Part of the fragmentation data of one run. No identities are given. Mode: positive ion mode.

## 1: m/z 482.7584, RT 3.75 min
86.097=26
106.051=13
112.087=11
120.082=23
129.098=17
130.083=12
136.075=34
159.077=13
175.116=27
187.104=38
187.143=100
188.146=14
201.123=11
211.141=11
215.139=87
216.146=30
229.152=36
234.112=25
243.131=11
244.173=12
258.146=13
300.118=10
308.197=16
322.211=24
342.201=13
355.213=11
425.222=14
460.285=13

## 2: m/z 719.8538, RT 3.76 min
86.096=15
173.127=20
175.116=12
186.089=24
201.122=39
207.068=15
213.119=12
215.137=20
217.113=11
229.118=11
285.114=12
303.133=15
315.162=14
341.214=10
361.178=23
386.167=11
398.202=15
404.176=10
416.216=15
481.239=11
499.254=13
593.243=12
628.342=100
629.344=35
630.287=12
648.299=15
717.391=12
719.853=29

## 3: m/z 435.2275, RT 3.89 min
110.073=2
112.110=1
119.051=2
120.081=3
129.102=3
136.075=2
147.043=68
147.115=2
155.120=1
172.144=2
175.118=2
176.107=1
187.105=1
201.121=2
203.115=6
204.101=73
214.116=1
217.129=1
218.117=5
221.127=13
229.119=1
243.136=1
274.190=11
275.173=26
292.200=100
293.203=1
318.183=2
421.208=5

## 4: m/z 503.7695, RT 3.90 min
86.098=6
91.055=2
110.070=2
119.050=2
120.081=3
129.102=5
136.075=100
137.078=13
141.102=6
143.119=3
147.042=3
147.112=3
169.098=7
171.111=9
172.115=2
193.094=3
201.123=2
212.100=12
235.112=2
261.122=2
294.181=6
334.174=4
337.186=5
359.171=5
380.190=3
408.221=3
418.714=2
488.254=3

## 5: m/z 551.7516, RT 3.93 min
102.055=6
120.080=12
129.103=15
136.074=32
146.061=6
175.117=29
187.143=72
201.119=9
215.138=26
217.079=7
233.089=15
245.075=9
250.116=100
251.118=20
259.163=22
261.086=8
263.137=15
278.112=20
279.103=8
286.184=7
287.157=13
303.212=9
376.112=7
393.140=13
434.256=13
494.728=8
543.237=5
551.748=35

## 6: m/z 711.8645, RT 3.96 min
86.098=4
173.126=4
177.054=6
185.163=11
187.104=5
187.143=7
213.158=10
214.161=4
215.139=13
216.144=4
229.154=100
230.157=9
231.115=4
243.133=6
244.162=4
318.095=5
328.190=6
336.119=4
378.207=5
435.220=8
500.209=12
515.279=4
554.301=5
564.294=5
572.779=5
582.239=4
582.291=6
710.355=3

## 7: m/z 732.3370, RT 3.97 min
120.079=6
129.100=2
130.084=1
147.111=2
186.120=1
258.137=1
261.119=3
262.123=1
273.151=1
276.151=1
348.152=2
349.155=1
363.184=4
387.157=1
492.225=1
530.257=1
558.762=1
602.280=2
602.781=1
603.280=1
639.295=1
675.819=3
676.321=2
676.819=1
723.335=2
723.831=1
724.332=1
732.340=100

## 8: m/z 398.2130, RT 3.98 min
84.046=26
84.081=40
86.098=31
110.069=90
120.080=100
129.101=48
130.083=20
136.074=47
152.107=24
157.097=20
158.095=23
173.129=50
175.115=74
185.097=19
187.103=23
187.140=30
191.117=23
199.107=28
201.116=18
211.144=19
215.139=26
226.120=21
227.104=24
235.108=38
239.114=22
254.145=26
260.103=32
305.161=40

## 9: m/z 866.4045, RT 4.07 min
110.076=9
185.164=9
229.151=8
230.105=9
258.207=7
277.126=9
285.081=7
333.190=28
337.250=13
345.170=10
351.198=7
356.271=10
460.246=8
462.270=12
463.269=19
480.277=41
481.296=13
491.263=27
514.272=9
515.271=7
516.203=11
526.246=7
534.225=11
605.817=7
606.317=8
650.832=8
702.282=9
866.404=100

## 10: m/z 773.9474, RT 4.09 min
126.022=5
257.128=2
337.253=3
355.261=3
462.211=1
462.266=23
463.271=6
464.272=2
480.277=100
481.281=29
482.278=9
483.280=2
498.289=19
499.291=6
500.290=2
516.298=7
517.302=2

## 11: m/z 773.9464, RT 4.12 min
126.023=4
337.253=3
355.262=3
462.267=20
463.269=6
464.269=2
480.278=100
481.281=29
482.277=8
483.281=1
498.288=23
499.291=7
500.289=2
516.299=7
517.302=2

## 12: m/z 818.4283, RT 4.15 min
126.022=20
132.102=4
159.118=6
214.158=4
235.140=4
268.170=5
301.110=6
302.134=7
318.166=4
343.116=4
355.261=9
362.206=5
369.128=5
373.261=5
416.259=6
423.237=5
462.269=18
463.257=8
464.296=4
480.278=100
481.288=25
482.273=11
493.228=6
498.290=14
605.362=9
628.329=9
629.327=4
818.430=6

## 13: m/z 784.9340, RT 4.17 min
126.022=6
201.128=3
215.134=3
298.175=3
355.264=3
374.271=3
461.255=5
462.269=23
463.276=8
472.272=11
478.258=6
480.275=100
481.278=23
482.279=6
496.280=4
498.285=20
499.287=6
502.249=4
516.302=17
517.300=6
520.266=7
532.299=3
538.276=44
539.285=12
540.287=6
597.334=5
615.341=4
714.422=10

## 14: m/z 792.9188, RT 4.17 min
229.152=17
280.171=13
298.184=19
318.179=10
369.256=10
397.240=26
450.269=13
462.267=51
463.268=13
472.278=85
473.286=36
474.279=18
480.276=100
481.284=29
498.282=17
532.285=10
538.287=19
539.281=10
597.341=36
598.357=11
615.360=46
616.356=26
619.349=35
714.414=27
715.422=11
789.459=73
789.523=9
790.460=56

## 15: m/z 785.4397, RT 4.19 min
126.021=9
215.144=5
318.195=4
355.259=8
460.248=4
462.261=24
463.270=9
464.270=5
472.274=8
478.261=5
480.278=100
481.280=39
482.279=8
483.275=5
498.289=36
499.297=10
516.293=13
517.299=5
520.260=5
521.276=4
532.285=6
533.301=7
538.280=57
539.287=14
540.281=5
597.345=7
615.354=6
619.350=5

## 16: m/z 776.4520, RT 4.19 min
126.023=5
319.237=1
337.251=3
338.256=1
355.262=3
356.264=1
450.265=2
462.266=24
463.268=7
464.267=2
480.276=100
481.280=31
482.277=9
483.279=2
498.286=25
499.290=7
500.283=2
516.298=8
517.302=2

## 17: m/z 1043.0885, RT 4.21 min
207.062=8
369.122=6
462.263=15
463.272=12
480.208=11
480.275=100
481.243=6
481.276=32
482.274=7
483.286=11
496.275=6
498.288=26
499.289=6
500.282=6
514.286=7
516.306=34
517.308=14
519.314=6
526.270=7
532.304=49
533.310=15
538.285=29
539.278=7
540.281=6
1031.587=59
1032.596=36
1033.591=12
1034.604=11

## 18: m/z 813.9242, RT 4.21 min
126.020=8
187.150=5
208.063=6
277.212=5
285.114=5
309.251=5
337.263=9
352.101=5
433.177=4
433.232=5
462.266=39
463.269=12
464.248=6
471.284=4
480.278=100
481.279=17
482.270=7
498.286=56
499.289=26
500.288=10
516.324=8
517.230=4
517.317=7
567.321=6
592.349=5
596.250=10
644.029=4
704.180=4

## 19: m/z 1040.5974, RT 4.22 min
215.138=10
461.262=6
462.264=25
465.268=6
480.201=8
480.279=100
481.279=39
482.273=21
498.293=36
500.283=18
502.292=6
514.285=9
516.303=24
517.297=10
518.303=7
518.339=6
523.335=8
532.295=45
533.294=21
534.277=7
536.295=8
538.283=35
539.279=11
540.282=13
1031.589=75
1032.589=46
1033.555=7
1033.625=11

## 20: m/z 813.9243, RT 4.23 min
101.070=5
116.062=4
126.024=10
175.114=4
227.170=5
301.117=7
301.212=4
338.249=4
366.204=6
462.264=33
463.268=11
464.270=6
470.250=4
478.264=6
479.257=6
480.277=100
481.242=5
481.284=25
482.274=11
483.307=4
497.279=5
498.211=6
498.284=43
499.286=16
516.301=14
517.300=10
550.289=4
587.303=4

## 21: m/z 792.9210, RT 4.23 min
187.104=5
192.063=4
207.065=5
213.125=4
298.185=4
302.091=5
319.238=6
337.244=8
355.263=6
436.229=5
462.267=25
463.274=7
473.283=4
478.259=6
480.217=7
480.276=100
481.282=23
482.273=10
496.288=5
497.273=6
498.249=5
498.289=21
499.285=11
518.297=5
532.274=10
538.282=24
619.261=5
790.467=4

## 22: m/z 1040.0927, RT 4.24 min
239.134=7
462.275=8
478.266=7
479.255=6
480.274=100
481.274=17
481.294=20
482.266=12
496.266=7
498.284=36
499.291=11
500.280=6
503.269=7
514.277=10
515.286=11
516.298=44
517.299=25
518.296=7
531.278=9
532.297=43
533.294=10
534.322=7
538.278=44
539.283=10
1031.586=54
1032.604=43
1033.602=18
1034.620=7

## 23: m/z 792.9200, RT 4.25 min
126.025=7
147.119=5
206.043=6
207.063=7
215.133=4
319.149=5
337.248=8
355.261=12
450.257=6
458.325=4
462.267=25
464.266=4
478.267=5
480.278=100
481.277=32
482.269=11
496.312=4
498.291=12
498.359=4
503.181=4
516.305=5
532.310=8
536.796=4
537.056=5
537.261=5
538.210=4
538.287=16
539.301=9

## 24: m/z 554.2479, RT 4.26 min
86.098=5
120.081=3
126.021=6
130.070=4
136.040=4
145.104=4
146.060=100
147.067=6
161.090=5
161.133=3
162.054=21
174.057=21
187.146=3
190.048=11
192.067=7
204.063=3
221.126=3
222.076=8
234.082=4
241.157=4
255.149=3
337.242=4
462.265=6
463.280=3
518.215=8
536.229=13
537.230=4
554.247=29

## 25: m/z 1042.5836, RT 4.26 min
336.105=8
352.095=10
462.262=11
480.278=100
481.284=20
482.278=10
496.268=8
498.289=41
499.285=13
514.272=10
516.295=22
518.308=5
524.294=5
531.337=5
532.297=49
533.301=7
534.294=7
536.265=8
538.283=35
539.275=15
542.375=5
717.290=5
909.246=6
997.556=5
1031.589=33
1032.606=25
1033.618=10
1034.617=6

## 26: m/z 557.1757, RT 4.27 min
97.026=3
109.029=3
120.085=2
126.021=6
128.046=2
146.059=100
147.063=12
162.054=27
163.056=3
174.054=33
175.060=3
190.049=16
192.065=10
197.130=2
199.177=5
222.074=13
227.174=3
241.197=2
300.084=2
318.097=2
337.247=3
462.268=4
463.262=2
518.226=2
536.237=4
537.234=2
554.243=4
555.247=4

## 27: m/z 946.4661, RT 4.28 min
126.023=6
151.101=5
177.053=6
187.103=6
204.084=5
207.068=11
208.064=6
215.137=100
216.139=7
299.139=13
310.226=6
314.214=6
318.091=6
338.266=6
345.155=5
387.180=6
462.258=6
480.278=29
481.286=6
496.281=6
498.270=9
538.280=6
579.246=6
685.883=9
690.775=6
743.364=6
934.448=6
944.420=6

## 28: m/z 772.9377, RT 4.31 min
137.058=6
159.080=7
187.104=6
215.139=8
229.153=14
343.266=6
426.172=7
434.211=6
462.272=17
464.267=8
471.278=7
478.262=31
479.263=19
480.216=7
480.277=82
481.281=44
482.274=7
496.211=6
496.275=100
497.277=23
498.277=25
499.286=17
514.278=19
516.291=13
518.294=15
543.258=6
546.291=22
547.285=8

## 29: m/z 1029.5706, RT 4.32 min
126.021=5
177.054=9
207.064=4
353.248=3
371.253=5
460.250=4
462.266=40
463.268=8
464.260=4
478.262=23
479.264=6
480.226=6
480.277=72
481.275=20
482.283=4
496.272=100
497.270=26
498.283=33
499.280=4
513.189=13
514.193=5
514.286=21
515.289=10
516.302=7
517.300=4
518.303=3
520.274=3
854.772=3

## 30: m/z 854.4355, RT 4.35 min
171.152=26
177.054=28
187.107=13
199.141=48
200.152=11
207.063=10
219.131=24
229.154=12
235.146=9
265.151=32
337.154=16
348.170=33
387.206=9
399.231=11
411.189=64
412.195=38
441.200=100
442.206=21
443.198=10
462.261=17
478.268=11
480.276=32
496.274=13
498.271=17
516.279=16
518.174=15
519.164=13
546.292=26

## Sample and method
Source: Mus musculus
Mass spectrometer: maXis
Preparation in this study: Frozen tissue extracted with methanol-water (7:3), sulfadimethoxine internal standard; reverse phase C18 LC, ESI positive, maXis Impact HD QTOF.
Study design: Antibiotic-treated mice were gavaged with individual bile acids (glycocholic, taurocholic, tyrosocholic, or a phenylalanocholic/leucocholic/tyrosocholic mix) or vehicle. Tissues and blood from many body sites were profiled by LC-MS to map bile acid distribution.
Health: healthy
Background: antibiotic treated (ampicillin, vancomycin, neomycin, metronidazole)
Method: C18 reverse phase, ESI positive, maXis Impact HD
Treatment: gavage of Tyrosocholic acid
Extract: methanol-water (7:3)
Material: ileum
Project: Antibiotic Mice All Tissue
Keywords: Antibiotics, Bile Acids, Mice tissue
